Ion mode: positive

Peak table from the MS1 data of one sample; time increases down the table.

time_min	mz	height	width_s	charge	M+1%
16.36	526.527	3.6e1	7	-	-
16.36	385.283	2.9e1	3	-	-
16.36	313.227	2.4e1	5	-	-
16.36	571.470	1.6e1	5	-	-
16.36	611.614	1.5e1	5	-	-
16.36	284.297	1.1e1	5	-	-
16.36	715.688	9.1e0	6	-	-
16.37	146.982	4.7e1	24	-	-
16.37	560.501	2.5e1	4	-	-
16.37	551.536	2.5e1	4	-	-
16.37	498.504	2.4e1	6	-	-
16.37	520.473	2.1e1	6	-	-
16.37	571.480	2.0e1	5	-	-
16.37	747.550	1.3e1	4	-	-
16.38	646.619	4.2e1	11	-	-
16.38	536.507	4.1e1	3	-	-
16.38	553.558	3.1e1	5	-	-
16.38	591.553	2.8e1	6	-	-
16.38	413.261	2.3e1	3	-	-
16.39	618.580	4.7e1	8	-	-
16.39	609.597	3.1e1	3	-	-
16.39	539.518	2.7e1	5	-	-
16.39	577.543	2.5e1	3	-	-
16.39	704.714	2.0e1	3	-	-
16.39	556.455	1.8e1	6	-	-
16.39	530.466	1.4e1	6	-	-
16.39	664.447	1.4e1	3	-	-
16.40	445.314	2.9e1	5	-	-
16.40	496.470	2.8e1	10	-	-
16.40	690.669	2.4e1	3	-	-
16.40	621.419	1.9e1	4	-	-
16.40	575.385	1.8e1	5	-	-
16.40	129.985	1.2e1	5	-	-
16.41	141.965	4.2e1	4	-	-
16.41	401.285	3.7e1	4	-	-
16.41	688.660	2.3e1	3	-	-
16.41	584.483	2.2e1	8	-	-
16.41	686.653	2.2e1	4	-	-
16.41	371.272	2.1e1	8	-	-
16.41	598.610	1.5e1	5	-	-
16.41	644.615	3.0e1	7	-	-
16.41	547.479	2.6e1	9	-	-
16.41	881.596	2.2e1	3	-	-
16.41	273.166	1.8e1	3	-	-
16.42	554.552	4.4e1	9	-	-
16.42	610.617	3.5e1	7	-	-
16.42	676.666	3.1e1	13	-	-
16.42	617.590	2.5e1	6	-	-
16.42	547.490	2.2e1	5	-	-
16.42	441.351	2.1e1	4	-	-
16.42	102.087	1.7e1	6	-	-
16.42	414.263	1.3e1	7	-	-
16.42	728.701	1.1e1	4	-	-
16.42	684.619	1.1e1	4	-	-
16.43	632.606	4.4e1	5	-	-
16.43	524.517	4.3e1	9	-	-
16.43	357.262	4.0e1	11	-	-
16.43	551.520	2.3e1	5	-	-
16.43	537.494	2.1e1	5	-	-
16.44	540.537	4.2e1	5	-	-
16.44	510.501	3.0e1	3	-	-
16.44	535.493	2.1e1	11	-	-
16.44	105.958	1.7e1	4	-	-
16.45	574.524	3.1e1	13	-	-
16.45	601.548	1.7e1	8	-	-
16.46	184.986	3.4e1	17	-	-
16.46	577.534	3.0e1	3	-	-
16.46	837.569	2.4e1	4	-	-
16.46	639.637	2.2e1	5	-	-
16.46	250.182	1.6e1	5	-	-
16.46	620.614	4.7e1	3	-	-
16.46	611.633	2.2e1	8	-	-
16.46	575.542	1.6e1	3	-	-
16.46	124.086	1.4e1	5	-	-
16.46	704.541	1.3e1	4	-	-
16.47	579.569	2.7e1	7	-	-
16.47	443.339	2.4e1	5	-	-
16.47	484.388	2.2e1	6	-	-
16.47	523.487	2.1e1	4	-	-
16.48	618.594	4.8e1	16	-	-
16.48	336.321	1.8e1	5	-	-
16.48	113.014	1.5e1	4	-	-
16.48	527.539	1.4e1	6	-	-
16.48	102.091	1.2e1	5	-	-
16.49	622.616	4.7e1	15	-	-
16.49	385.287	3.6e1	7	-	-
16.49	413.277	3.1e1	5	-	-
16.49	556.463	1.8e1	3	-	-
16.49	645.604	1.7e1	3	-	-
16.49	105.955	1.3e1	3	-	-
16.49	555.449	1.2e1	6	-	-
16.50	607.597	2.7e1	4	-	-
16.50	512.518	2.5e1	6	-	-
16.50	532.463	2.1e1	4	-	-
16.50	327.243	1.8e1	4	-	-
16.50	751.527	1.7e1	5	-	-
16.51	662.653	4.0e1	7	-	-
16.51	646.627	3.6e1	4	-	-
16.51	567.573	3.3e1	5	-	-
16.51	650.662	3.2e1	7	-	-
16.51	749.525	3.1e1	6	-	-
16.51	555.551	2.0e1	8	-	-
16.51	229.138	9.1e0	6	-	-
16.52	639.652	1.6e1	5	-	-
16.52	560.515	2.9e1	5	-	-
16.52	508.476	1.8e1	5	-	-
16.52	494.447	1.4e1	5	-	-
16.53	445.314	3.5e1	8	-	-
16.53	652.668	2.6e1	9	-	-
16.53	612.546	2.5e1	3	-	-
16.53	537.510	1.9e1	4	-	-
16.53	541.553	1.6e1	7	-	-
16.54	700.534	2.9e1	5	-	-
16.54	591.559	2.8e1	6	-	-
16.54	520.480	2.7e1	7	-	-
16.54	619.586	2.5e1	4	-	-
16.54	143.959	2.2e1	5	-	-
16.54	763.524	2.0e1	9	-	-
16.55	705.501	3.6e1	4	-	-
16.55	630.584	3.5e1	6	-	-
16.55	217.102	2.2e1	10	-	-
16.55	839.574	1.3e1	5	-	-
16.56	146.978	3.9e1	4	-	-
16.56	602.550	3.2e1	8	-	-
16.56	534.488	3.2e1	5	-	-
16.56	577.531	3.1e1	4	-	-
16.56	331.206	1.8e1	4	-	-
16.56	577.373	1.7e1	4	-	-
16.56	735.476	9.5e0	5	-	-
16.57	610.624	3.6e1	9	-	-
16.57	554.556	3.6e1	6	-	-
16.57	385.281	2.4e1	2	-	-
16.57	703.688	1.5e1	5	-	-
16.57	519.454	1.3e1	4	-	-
16.57	527.421	8.7e0	3	-	-
16.57	576.542	4.7e1	9	-	-
16.57	636.637	4.4e1	13	-	-
16.57	660.644	3.3e1	8	-	-
16.57	510.488	3.2e1	4	-	-
16.57	547.483	2.5e1	9	-	-
16.57	112.086	2.2e1	17	-	-
16.57	597.618	1.9e1	3	-	-
16.57	140.994	1.8e1	3	-	-
16.57	716.692	1.6e1	4	-	-
16.58	607.581	3.1e1	4	-	-
16.58	593.583	3.0e1	17	-	-
16.58	537.522	2.7e1	4	-	-
16.58	473.339	2.3e1	7	-	-
16.58	523.496	1.8e1	3	-	-
16.59	634.620	4.6e1	14	1	56
16.59	102.129	3.2e1	22	-	-
16.59	380.336	2.0e1	9	-	-
16.59	490.418	1.5e1	8	-	-
16.59	129.992	1.4e1	3	-	-
16.59	410.352	1.3e1	6	-	-
16.59	927.207	7.1e0	5	-	-
16.60	223.988	1.2e1	6	-	-
16.61	612.516	3.0e1	4	-	-
16.61	136.019	1.8e1	6	-	-
16.61	339.336	1.8e1	7	-	-
16.61	506.470	1.2e1	4	-	-
16.62	579.555	2.8e1	8	-	-
16.62	341.260	2.0e1	5	-	-
16.62	544.470	1.6e1	4	-	-
16.62	673.631	1.5e1	6	-	-
16.62	585.514	1.2e1	5	-	-
16.62	540.540	4.2e1	12	-	-
16.62	548.518	3.4e1	8	-	-
16.62	399.306	2.9e1	11	-	-
16.62	619.589	2.5e1	3	-	-
16.62	561.515	2.2e1	4	-	-
16.62	141.957	2.2e1	5	-	-
16.62	617.568	1.9e1	6	-	-
16.62	514.518	1.8e1	5	-	-
16.63	590.552	4.1e1	4	-	-
16.64	596.602	4.7e1	6	-	-
16.64	406.333	4.5e1	6	-	-
16.64	554.565	4.4e1	5	-	-
16.64	550.520	4.2e1	5	-	-
16.64	146.982	3.9e1	7	-	-
16.64	385.283	3.2e1	5	-	-
16.64	607.597	3.2e1	6	-	-
16.64	563.528	2.2e1	3	-	-
16.64	535.496	2.0e1	8	-	-
16.65	524.516	3.5e1	8	-	-
16.65	529.411	3.3e1	8	-	-
16.65	567.554	2.3e1	3	-	-
16.65	623.615	2.2e1	4	-	-
16.65	539.524	1.8e1	3	-	-
16.65	558.500	1.5e1	5	-	-
16.65	129.987	1.3e1	4	-	-
16.66	620.609	4.4e1	5	-	-
16.66	604.574	3.9e1	7	1	54
16.66	650.650	3.3e1	8	-	-
16.66	546.491	2.2e1	4	-	-
16.66	112.090	2.0e1	5	-	-
16.66	675.660	1.9e1	6	-	-
16.66	507.460	1.7e1	9	-	-
16.66	528.540	1.7e1	3	-	-
16.66	651.680	1.7e1	5	-	-
16.67	537.508	2.4e1	11	-	-
16.67	549.503	2.3e1	5	-	-
16.67	521.478	2.1e1	4	-	-
16.68	646.624	4.4e1	8	-	-
16.68	401.283	4.3e1	9	-	-
16.68	534.498	3.0e1	7	-	-
16.68	485.364	2.4e1	7	-	-
16.68	631.580	1.7e1	6	-	-
16.68	506.459	1.4e1	4	-	-
16.68	147.926	7.1e0	5	-	-
16.68	565.539	2.5e1	8	-	-
16.68	468.373	1.7e1	4	-	-
16.68	149.933	1.3e1	6	-	-
16.69	576.547	4.0e1	4	-	-
16.69	313.234	3.3e1	4	-	-
16.69	273.171	2.2e1	6	-	-
16.69	136.023	1.3e1	3	-	-
16.70	436.349	4.7e1	5	-	-
16.70	608.611	3.8e1	5	-	-
16.70	533.479	2.1e1	6	-	-
16.70	665.673	1.5e1	3	-	-
16.70	113.134	1.1e1	2	-	-
16.71	622.624	4.3e1	6	-	-
16.71	102.090	2.0e1	3	-	-
16.71	542.406	1.4e1	5	-	-
16.72	357.257	4.3e1	7	-	-
16.72	679.449	1.6e1	5	-	-
16.73	783.567	4.7e1	3	1	65
16.73	616.581	3.1e1	4	-	-
16.73	591.568	2.3e1	3	-	-
16.73	614.543	2.6e1	6	-	-
16.73	577.394	1.8e1	3	-	-
16.73	481.450	1.6e1	3	-	-
16.73	668.596	1.4e1	6	-	-
16.73	617.453	1.2e1	4	-	-
16.74	564.549	3.9e1	2	-	-
16.74	646.631	3.1e1	6	1	50
16.74	581.574	2.7e1	6	-	-
16.75	611.186	4.9e1	6	-	-
16.75	445.318	2.8e1	6	-	-
16.75	112.086	2.2e1	17	-	-
16.75	509.472	1.4e1	3	-	-
16.75	726.664	1.0e1	4	-	-
16.76	487.351	2.3e1	6	-	-
16.76	649.660	1.7e1	6	-	-
16.76	615.561	1.7e1	4	-	-
16.76	927.255	1.3e1	6	-	-
16.77	422.343	2.3e1	5	-	-
16.77	626.205	2.2e1	5	-	-
16.77	690.662	2.2e1	5	-	-
16.77	597.596	1.8e1	4	-	-
16.77	341.264	1.7e1	3	-	-
16.78	607.578	3.0e1	3	-	-
16.78	567.568	2.9e1	5	-	-
16.78	535.482	2.5e1	5	-	-
16.78	533.356	1.7e1	4	-	-
16.78	402.288	1.5e1	4	-	-
16.78	544.491	1.5e1	5	-	-
16.78	511.498	1.3e1	4	-	-
16.79	554.553	3.7e1	12	1	46
16.79	540.552	3.6e1	5	-	-
16.79	359.238	1.8e1	4	-	-
16.79	513.516	1.3e1	3	-	-
16.79	105.957	1.0e1	4	-	-
16.79	550.529	4.2e1	19	-	-
16.79	415.278	3.7e1	7	-	-
16.79	551.532	2.6e1	23	-	-
16.79	574.523	2.5e1	4	-	-
16.79	672.645	2.4e1	5	-	-
16.79	446.319	1.1e1	4	-	-
16.80	590.562	4.9e1	8	-	-
16.80	633.600	3.2e1	5	-	-
16.80	508.471	2.6e1	4	-	-
16.80	510.482	2.6e1	5	-	-
16.80	679.674	1.5e1	7	-	-
16.81	650.653	4.2e1	5	1	60
16.82	567.552	2.6e1	9	-	-
16.82	537.502	2.3e1	6	-	-
16.82	487.369	2.3e1	5	-	-
16.82	694.500	1.4e1	7	-	-
16.83	618.591	4.2e1	16	-	-
16.83	561.509	2.7e1	6	-	-
16.83	489.331	1.8e1	4	-	-
16.83	744.730	1.2e1	6	-	-
16.84	588.542	3.8e1	13	-	-
16.84	732.712	1.3e1	4	-	-
16.84	112.015	1.0e1	2	-	-
16.84	273.162	3.2e1	5	-	-
16.84	560.518	2.7e1	4	-	-
16.84	512.500	2.6e1	5	-	-
16.84	496.473	2.4e1	7	-	-
16.84	803.532	2.2e1	4	-	-
16.84	598.614	1.7e1	4	-	-
16.84	625.654	1.6e1	5	-	-
16.85	606.583	4.3e1	5	-	-
16.85	624.641	3.6e1	5	-	-
16.85	149.021	3.1e1	6	-	-
16.85	445.312	3.1e1	4	-	-
16.85	545.464	2.3e1	4	-	-
16.85	570.589	2.0e1	6	-	-
16.85	341.263	2.0e1	5	-	-
16.85	499.382	1.8e1	6	-	-
16.86	632.597	4.4e1	5	-	-
16.86	646.618	4.0e1	7	-	-
16.86	615.553	2.2e1	3	-	-
16.86	112.082	1.5e1	5	-	-
16.86	717.536	1.3e1	5	-	-
16.87	622.624	4.4e1	3	-	-
16.87	604.569	3.8e1	11	-	-
16.87	549.503	3.7e1	7	-	-
16.87	548.507	3.5e1	12	-	-
16.87	601.495	1.9e1	3	-	-
16.87	795.513	1.3e1	4	-	-
16.88	605.567	2.9e1	10	-	-
16.88	619.593	2.8e1	7	-	-
16.88	591.558	2.3e1	5	-	-
16.88	250.180	2.0e1	5	-	-
16.88	589.538	1.9e1	4	-	-
16.89	522.489	3.0e1	9	-	-
16.89	565.545	2.7e1	12	-	-
16.89	136.022	2.0e1	7	-	-
16.90	552.544	4.8e1	15	-	-
16.90	506.463	2.2e1	4	-	-
16.90	525.506	2.0e1	3	-	-
16.90	129.988	1.9e1	7	-	-
16.90	538.528	4.7e1	17	-	-
16.90	647.621	2.3e1	7	-	-
16.90	660.489	9.7e0	4	-	-
16.90	492.442	8.1e0	5	-	-
16.91	576.541	4.7e1	5	-	-
16.91	554.561	3.6e1	4	-	-
16.91	680.702	2.1e1	3	-	-
16.91	103.956	1.8e1	5	-	-
16.91	265.961	1.7e1	3	-	-
16.91	527.526	1.4e1	6	-	-
16.91	394.350	1.1e1	5	-	-
16.92	601.523	2.3e1	5	-	-
16.92	528.540	1.5e1	3	-	-
16.92	424.357	1.4e1	6	-	-
16.92	691.674	1.3e1	3	-	-
16.93	632.609	4.4e1	7	-	-
16.93	393.302	4.3e1	3	-	-
16.93	664.657	3.6e1	7	-	-
16.93	650.634	3.6e1	3	-	-
16.93	313.233	3.6e1	6	-	-
16.93	617.588	1.8e1	4	-	-
16.93	124.085	1.3e1	3	-	-
16.93	141.955	9.1e0	7	-	-
16.94	662.654	3.5e1	5	-	-
16.94	688.661	2.5e1	11	-	-
16.94	625.642	1.9e1	5	-	-
16.94	704.700	1.8e1	6	-	-
16.94	708.489	1.7e1	5	-	-
16.94	392.285	1.6e1	7	-	-
16.94	339.349	1.4e1	6	-	-
16.94	486.394	9.1e0	4	-	-
16.95	564.546	4.7e1	5	-	-
16.95	519.143	3.6e1	5	-	-
16.95	570.465	2.8e1	5	-	-
16.95	544.116	2.1e1	3	-	-
16.95	518.459	2.0e1	9	-	-
16.95	102.088	1.7e1	4	-	-
16.95	479.429	1.1e1	4	-	-
16.96	536.518	3.4e1	3	-	-
16.96	357.256	3.2e1	6	-	-
16.96	549.502	2.8e1	5	-	-
16.96	702.670	1.8e1	2	-	-
16.96	129.991	1.7e1	4	-	-
16.96	566.194	1.5e1	6	-	-
16.96	687.471	1.0e1	4	-	-
16.97	609.609	2.5e1	3	-	-
16.97	679.668	2.4e1	5	-	-
16.97	473.345	2.4e1	6	-	-
16.97	701.554	2.2e1	4	-	-
16.97	575.528	2.1e1	6	-	-
16.97	556.443	1.6e1	7	-	-
16.97	314.234	7.6e0	3	-	-
16.98	548.501	3.9e1	5	-	-
16.98	588.542	3.7e1	5	-	-
16.98	528.400	2.5e1	4	-	-
16.98	661.647	1.4e1	6	-	-
16.99	623.631	2.9e1	5	-	-
16.99	674.643	2.8e1	4	-	-
16.99	629.571	1.8e1	5	-	-
16.99	457.340	1.5e1	3	-	-
17.00	552.542	4.5e1	3	1	57
17.00	637.636	2.5e1	6	-	-
17.01	554.561	4.2e1	5	-	-
17.01	707.480	1.8e1	5	-	-
17.01	102.083	1.8e1	3	-	-
17.02	650.645	4.9e1	6	-	-
17.02	634.624	4.9e1	13	-	-
17.02	636.637	4.6e1	7	-	-
17.02	610.625	4.6e1	5	-	-
17.02	952.585	3.3e1	4	-	-
17.02	498.485	2.2e1	5	-	-
17.02	663.652	2.0e1	4	-	-
17.02	714.682	2.0e1	5	-	-
17.02	766.493	1.8e1	4	-	-
17.02	366.322	1.6e1	3	-	-
